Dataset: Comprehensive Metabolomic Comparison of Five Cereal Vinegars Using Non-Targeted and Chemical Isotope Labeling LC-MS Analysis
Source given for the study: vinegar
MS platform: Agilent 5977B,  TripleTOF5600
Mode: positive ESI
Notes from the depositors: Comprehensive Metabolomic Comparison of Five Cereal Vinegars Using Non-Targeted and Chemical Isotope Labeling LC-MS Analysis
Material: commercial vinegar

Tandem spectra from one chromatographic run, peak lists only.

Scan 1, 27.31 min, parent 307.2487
| Product m/z | Intensity |
| --- | --- |
| 55.058 | 79 |
| 55.936 | 53 |
| 57.072 | 268 |
| 71.085 | 120 |
| 82.991 | 999 |
| 84.959 | 196 |
| 98.972 | 177 |
| 100.990 | 71 |
| 110.978 | 196 |
| 113.866 | 360 |
| 127.887 | 161 |
| 140.990 | 84 |
| 146.866 | 86 |
| 149.021 | 303 |
| 161.871 | 181 |
| 170.104 | 185 |
| 175.870 | 141 |
| 176.872 | 142 |
| 180.959 | 143 |
| 219.853 | 369 |
| 224.848 | 400 |
| 250.961 | 56 |
| 265.865 | 521 |

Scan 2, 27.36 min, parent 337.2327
| Product m/z | Intensity |
| --- | --- |
| 337.080 | 38 |
| 337.116 | 239 |
| 337.234 | 999 |
| 337.247 | 360 |

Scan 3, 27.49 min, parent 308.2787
| Product m/z | Intensity |
| --- | --- |
| 51.943 | 117 |
| 57.072 | 185 |
| 59.051 | 94 |
| 73.057 | 139 |
| 79.052 | 145 |
| 82.993 | 353 |
| 84.961 | 225 |
| 86.957 | 152 |
| 101.058 | 123 |
| 112.046 | 129 |
| 126.950 | 298 |
| 129.075 | 278 |
| 132.880 | 94 |
| 133.103 | 94 |
| 134.969 | 189 |
| 146.977 | 148 |
| 156.883 | 255 |
| 156.893 | 306 |
| 157.908 | 102 |
| 160.989 | 207 |
| 162.900 | 104 |
| 174.872 | 350 |
| 184.879 | 498 |
| 185.107 | 111 |
| 201.892 | 318 |
| 202.086 | 116 |
| 206.883 | 117 |
| 220.887 | 999 |

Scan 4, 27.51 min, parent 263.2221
| Product m/z | Intensity |
| --- | --- |
| 55.059 | 241 |
| 55.936 | 486 |
| 56.949 | 368 |
| 57.071 | 471 |
| 72.941 | 694 |
| 77.042 | 523 |
| 79.055 | 337 |
| 84.961 | 823 |
| 105.036 | 999 |
| 109.098 | 283 |
| 113.062 | 288 |
| 113.963 | 347 |
| 127.880 | 184 |
| 128.871 | 215 |
| 139.886 | 256 |
| 140.915 | 193 |
| 143.880 | 260 |
| 144.879 | 587 |
| 149.972 | 199 |
| 163.065 | 207 |
| 172.853 | 356 |
| 179.084 | 290 |
| 189.092 | 223 |
| 195.939 | 303 |
| 201.886 | 385 |
| 221.958 | 323 |
| 245.121 | 339 |
| 247.132 | 255 |

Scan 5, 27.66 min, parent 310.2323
| Product m/z | Intensity |
| --- | --- |
| 59.051 | 56 |
| 101.064 | 349 |
| 144.921 | 132 |
| 149.022 | 999 |
| 209.870 | 265 |
| 269.107 | 60 |
| 310.233 | 516 |

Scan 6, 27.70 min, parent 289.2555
| Product m/z | Intensity |
| --- | --- |
| 55.059 | 44 |
| 56.969 | 277 |
| 71.959 | 100 |
| 75.024 | 154 |
| 84.964 | 338 |
| 88.078 | 166 |
| 112.999 | 251 |
| 127.885 | 999 |
| 132.904 | 204 |
| 157.904 | 74 |
| 201.880 | 466 |
| 201.894 | 168 |
| 247.897 | 186 |
| 271.243 | 97 |

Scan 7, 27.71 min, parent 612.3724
| Product m/z | Intensity |
| --- | --- |
| 73.050 | 174 |
| 121.066 | 154 |
| 133.084 | 147 |
| 147.073 | 77 |
| 147.085 | 155 |
| 207.028 | 110 |
| 221.079 | 189 |
| 222.085 | 123 |
| 223.083 | 266 |
| 266.991 | 260 |
| 268.982 | 94 |
| 269.000 | 240 |
| 269.156 | 240 |
| 281.051 | 598 |
| 282.050 | 96 |
| 283.051 | 129 |
| 355.067 | 192 |
| 355.083 | 204 |
| 356.068 | 505 |
| 357.069 | 999 |
| 386.950 | 175 |
| 402.983 | 371 |
| 417.049 | 104 |
| 595.302 | 155 |
| 595.352 | 389 |
| 595.370 | 93 |
| 595.383 | 93 |
| 612.371 | 284 |

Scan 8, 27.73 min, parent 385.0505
| Product m/z | Intensity |
| --- | --- |
| 59.052 | 553 |
| 84.959 | 46 |
| 98.984 | 999 |
| 127.888 | 140 |
| 129.051 | 211 |
| 133.051 | 143 |
| 163.057 | 95 |
| 174.989 | 525 |
| 180.951 | 100 |
| 207.039 | 250 |
| 237.085 | 76 |
| 248.979 | 117 |
| 251.001 | 412 |
| 254.948 | 79 |

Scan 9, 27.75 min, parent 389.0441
| Product m/z | Intensity |
| --- | --- |
| 73.049 | 67 |
| 74.049 | 54 |
| 98.984 | 48 |
| 129.051 | 40 |
| 207.036 | 161 |
| 223.057 | 49 |
| 249.993 | 48 |
| 250.968 | 140 |
| 251.963 | 132 |
| 266.017 | 53 |
| 266.997 | 241 |
| 267.999 | 468 |
| 269.980 | 42 |
| 281.057 | 96 |
| 282.053 | 79 |
| 355.082 | 65 |
| 356.069 | 999 |
| 372.094 | 55 |

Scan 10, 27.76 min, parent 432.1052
| Product m/z | Intensity |
| --- | --- |
| 59.051 | 195 |
| 69.033 | 75 |
| 80.971 | 59 |
| 91.055 | 193 |
| 98.983 | 81 |
| 105.072 | 50 |
| 107.087 | 252 |
| 117.071 | 88 |
| 119.087 | 999 |
| 129.052 | 74 |
| 135.079 | 684 |
| 244.840 | 102 |
| 281.149 | 55 |
| 387.059 | 225 |
| 415.213 | 200 |
| 415.229 | 416 |

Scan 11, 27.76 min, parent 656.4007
| Product m/z | Intensity |
| --- | --- |
| 89.061 | 95 |
| 91.051 | 21 |
| 105.075 | 39 |
| 121.063 | 99 |
| 133.087 | 42 |
| 177.109 | 22 |
| 251.148 | 39 |
| 269.145 | 87 |
| 535.333 | 50 |
| 639.365 | 407 |
| 639.405 | 131 |
| 656.401 | 999 |

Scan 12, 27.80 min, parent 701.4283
| Product m/z | Intensity |
| --- | --- |
| 89.059 | 216 |
| 105.074 | 166 |
| 121.065 | 178 |
| 122.076 | 119 |
| 133.086 | 249 |
| 208.038 | 155 |
| 222.090 | 40 |
| 252.147 | 128 |
| 268.013 | 132 |
| 269.174 | 133 |
| 314.183 | 143 |
| 580.350 | 195 |
| 684.369 | 317 |
| 684.401 | 846 |
| 684.427 | 352 |
| 701.432 | 999 |

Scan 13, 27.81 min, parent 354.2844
| Product m/z | Intensity |
| --- | --- |
| 57.072 | 100 |
| 59.053 | 542 |
| 87.045 | 226 |
| 89.059 | 60 |
| 101.094 | 63 |
| 103.075 | 999 |
| 119.067 | 102 |
| 135.086 | 48 |
| 163.123 | 47 |
| 175.133 | 110 |

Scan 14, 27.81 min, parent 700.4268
| Product m/z | Intensity |
| --- | --- |
| 133.082 | 114 |
| 133.093 | 57 |
| 281.053 | 83 |
| 683.408 | 999 |
| 700.434 | 404 |

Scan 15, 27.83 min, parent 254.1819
| Product m/z | Intensity |
| --- | --- |
| 71.953 | 376 |
| 80.048 | 370 |
| 81.036 | 506 |
| 84.962 | 736 |
| 97.029 | 466 |
| 108.047 | 799 |
| 139.862 | 490 |
| 141.051 | 668 |
| 142.060 | 634 |
| 146.061 | 393 |
| 148.073 | 648 |
| 160.073 | 636 |
| 162.053 | 376 |
| 164.073 | 947 |
| 165.896 | 686 |
| 166.902 | 497 |
| 171.857 | 581 |
| 172.086 | 466 |
| 178.911 | 356 |
| 188.065 | 568 |
| 192.979 | 329 |
| 198.124 | 999 |
| 208.097 | 341 |
| 212.883 | 690 |
| 212.911 | 431 |
| 221.076 | 352 |
| 236.099 | 363 |
| 254.185 | 377 |

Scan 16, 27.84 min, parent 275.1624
| Product m/z | Intensity |
| --- | --- |
| 55.938 | 510 |
| 57.073 | 275 |
| 70.065 | 304 |
| 72.938 | 155 |
| 82.987 | 83 |
| 84.957 | 167 |
| 84.965 | 335 |
| 96.936 | 89 |
| 140.914 | 324 |
| 155.078 | 566 |
| 169.964 | 237 |
| 184.041 | 493 |
| 186.023 | 124 |
| 192.935 | 568 |
| 201.042 | 644 |
| 201.051 | 129 |
| 202.048 | 645 |
| 214.911 | 999 |
| 257.257 | 291 |
| 257.274 | 874 |

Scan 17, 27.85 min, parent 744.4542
| Product m/z | Intensity |
| --- | --- |
| 105.070 | 155 |
| 177.106 | 144 |
| 269.160 | 36 |
| 309.192 | 76 |
| 727.367 | 175 |
| 727.413 | 555 |
| 727.440 | 292 |
| 744.451 | 999 |

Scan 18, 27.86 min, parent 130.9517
| Product m/z | Intensity |
| --- | --- |
| 50.020 | 69 |
| 51.024 | 173 |
| 55.937 | 344 |
| 55.952 | 44 |
| 56.052 | 157 |
| 56.965 | 128 |
| 57.939 | 103 |
| 60.992 | 59 |
| 63.931 | 81 |
| 71.931 | 576 |
| 71.953 | 43 |
| 72.939 | 999 |
| 77.041 | 380 |
| 78.048 | 56 |
| 84.045 | 246 |
| 84.079 | 65 |
| 84.959 | 58 |
| 89.938 | 122 |
| 103.058 | 272 |
| 128.051 | 89 |

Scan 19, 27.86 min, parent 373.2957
| Product m/z | Intensity |
| --- | --- |
| 73.048 | 355 |
| 74.048 | 41 |
| 75.046 | 92 |
| 133.012 | 73 |
| 148.072 | 44 |
| 178.962 | 85 |
| 206.019 | 68 |
| 209.035 | 52 |
| 224.937 | 143 |
| 248.982 | 64 |
| 250.962 | 72 |
| 250.976 | 180 |
| 251.957 | 50 |
| 251.966 | 43 |
| 251.973 | 58 |
| 252.964 | 444 |
| 267.001 | 193 |
| 267.014 | 130 |
| 267.995 | 104 |
| 268.009 | 74 |
| 268.996 | 999 |
| 270.975 | 56 |
| 281.052 | 65 |
| 282.953 | 57 |
| 283.035 | 46 |
| 283.057 | 107 |
| 357.071 | 549 |

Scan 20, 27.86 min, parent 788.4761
| Product m/z | Intensity |
| --- | --- |
| 89.058 | 20 |
| 133.084 | 25 |
| 225.136 | 32 |
| 489.286 | 48 |
| 771.428 | 120 |
| 771.481 | 120 |
| 771.521 | 120 |
| 788.465 | 999 |

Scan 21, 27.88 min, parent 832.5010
| Product m/z | Intensity |
| --- | --- |
| 73.050 | 20 |
| 105.070 | 37 |
| 121.069 | 59 |
| 147.064 | 14 |
| 147.087 | 29 |
| 219.115 | 70 |
| 221.074 | 106 |
| 355.062 | 134 |
| 355.077 | 230 |
| 415.036 | 24 |
| 740.530 | 129 |
| 815.461 | 238 |
| 832.503 | 999 |

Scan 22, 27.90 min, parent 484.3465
| Product m/z | Intensity |
| --- | --- |
| 69.047 | 65 |
| 89.058 | 55 |
| 161.100 | 49 |
| 185.154 | 999 |
| 268.081 | 64 |
| 467.326 | 126 |
| 484.353 | 118 |

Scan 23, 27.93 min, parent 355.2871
| Product m/z | Intensity |
| --- | --- |
| 59.054 | 40 |
| 65.040 | 74 |
| 73.049 | 335 |
| 91.053 | 100 |
| 104.080 | 40 |
| 151.051 | 48 |
| 152.056 | 119 |
| 165.067 | 244 |
| 166.081 | 84 |
| 168.869 | 119 |
| 182.071 | 53 |
| 222.929 | 88 |
| 222.943 | 137 |
| 229.039 | 119 |
| 242.118 | 153 |
| 243.061 | 82 |
| 250.967 | 593 |
| 254.868 | 63 |
| 261.077 | 127 |
| 265.064 | 64 |
| 266.972 | 64 |
| 266.999 | 999 |
| 268.970 | 118 |
| 272.871 | 216 |
| 279.074 | 66 |
| 285.012 | 166 |
| 339.019 | 96 |

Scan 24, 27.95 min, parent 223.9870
| Product m/z | Intensity |
| --- | --- |
| 73.049 | 47 |
| 118.921 | 46 |
| 118.997 | 51 |
| 119.996 | 65 |
| 133.015 | 68 |
| 137.962 | 47 |
| 150.022 | 47 |
| 161.956 | 86 |
| 162.968 | 73 |
| 163.968 | 117 |
| 165.984 | 87 |
| 190.023 | 105 |
| 190.999 | 91 |
| 192.000 | 809 |
| 207.033 | 158 |
| 208.033 | 999 |
| 210.012 | 64 |

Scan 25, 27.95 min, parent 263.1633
| Product m/z | Intensity |
| --- | --- |
| 55.059 | 90 |
| 55.936 | 999 |
| 56.053 | 364 |
| 84.967 | 336 |
| 131.965 | 558 |
| 173.024 | 319 |
| 177.972 | 162 |
| 179.009 | 162 |

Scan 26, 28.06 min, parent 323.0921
| Product m/z | Intensity |
| --- | --- |
| 67.054 | 27 |
| 72.941 | 70 |
| 84.961 | 45 |
| 100.932 | 66 |
| 110.984 | 86 |
| 127.868 | 18 |
| 130.062 | 28 |
| 132.959 | 57 |
| 140.982 | 58 |
| 146.934 | 59 |
| 154.887 | 41 |
| 161.106 | 41 |
| 163.103 | 21 |
| 170.994 | 43 |
| 172.869 | 247 |
| 183.107 | 66 |
| 186.970 | 45 |
| 188.084 | 90 |
| 188.878 | 45 |
| 193.010 | 91 |
| 216.977 | 24 |
| 218.876 | 121 |
| 219.050 | 97 |
| 276.874 | 82 |
| 277.085 | 82 |
| 277.102 | 27 |
| 305.199 | 57 |
| 323.094 | 999 |

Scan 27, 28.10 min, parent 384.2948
| Product m/z | Intensity |
| --- | --- |
| 59.054 | 341 |
| 71.054 | 98 |
| 84.968 | 107 |
| 89.061 | 109 |
| 95.086 | 75 |
| 103.074 | 999 |
| 117.089 | 167 |
| 127.887 | 175 |
| 136.937 | 181 |
| 139.884 | 68 |
| 149.065 | 94 |
| 163.142 | 148 |
| 169.967 | 151 |
| 175.134 | 460 |
| 188.911 | 212 |
| 214.912 | 170 |
| 231.887 | 176 |
| 240.926 | 180 |
| 275.038 | 64 |
| 301.804 | 134 |
| 338.342 | 745 |

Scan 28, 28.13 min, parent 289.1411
| Product m/z | Intensity |
| --- | --- |
| 56.969 | 26 |
| 84.962 | 101 |
| 100.933 | 46 |
| 111.006 | 24 |
| 111.894 | 24 |
| 127.890 | 163 |
| 128.895 | 78 |
| 144.886 | 139 |
| 157.055 | 43 |
| 157.895 | 29 |
| 157.900 | 58 |
| 171.130 | 75 |
| 201.891 | 385 |
| 202.902 | 82 |
| 237.892 | 36 |
| 243.091 | 54 |
| 289.144 | 999 |

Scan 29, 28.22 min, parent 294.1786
| Product m/z | Intensity |
| --- | --- |
| 55.940 | 185 |
| 56.967 | 172 |
| 72.938 | 373 |
| 77.042 | 300 |
| 84.960 | 333 |
| 91.057 | 834 |
| 92.058 | 364 |
| 128.875 | 560 |
| 143.859 | 410 |
| 149.021 | 417 |
| 150.026 | 279 |
| 150.084 | 186 |
| 157.049 | 190 |
| 158.896 | 191 |
| 161.096 | 458 |
| 162.834 | 630 |
| 171.136 | 348 |
| 172.863 | 999 |
| 186.884 | 208 |
| 189.093 | 209 |
| 192.932 | 211 |
| 202.052 | 432 |
| 221.122 | 226 |
| 230.890 | 404 |
| 234.810 | 175 |
| 234.917 | 291 |
| 252.844 | 362 |
| 277.177 | 348 |

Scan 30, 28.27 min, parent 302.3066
| Product m/z | Intensity |
| --- | --- |
| 56.964 | 41 |
| 70.069 | 79 |
| 72.939 | 23 |
| 75.044 | 70 |
| 84.959 | 56 |
| 95.090 | 13 |
| 106.088 | 112 |
| 126.877 | 46 |
| 141.864 | 32 |
| 144.994 | 16 |
| 147.985 | 66 |
| 170.866 | 281 |
| 171.848 | 53 |
| 172.865 | 107 |
| 184.882 | 74 |
| 201.886 | 77 |
| 204.946 | 233 |
| 217.054 | 322 |
| 224.912 | 102 |
| 249.185 | 43 |
| 260.860 | 33 |
| 261.050 | 44 |
| 302.304 | 999 |
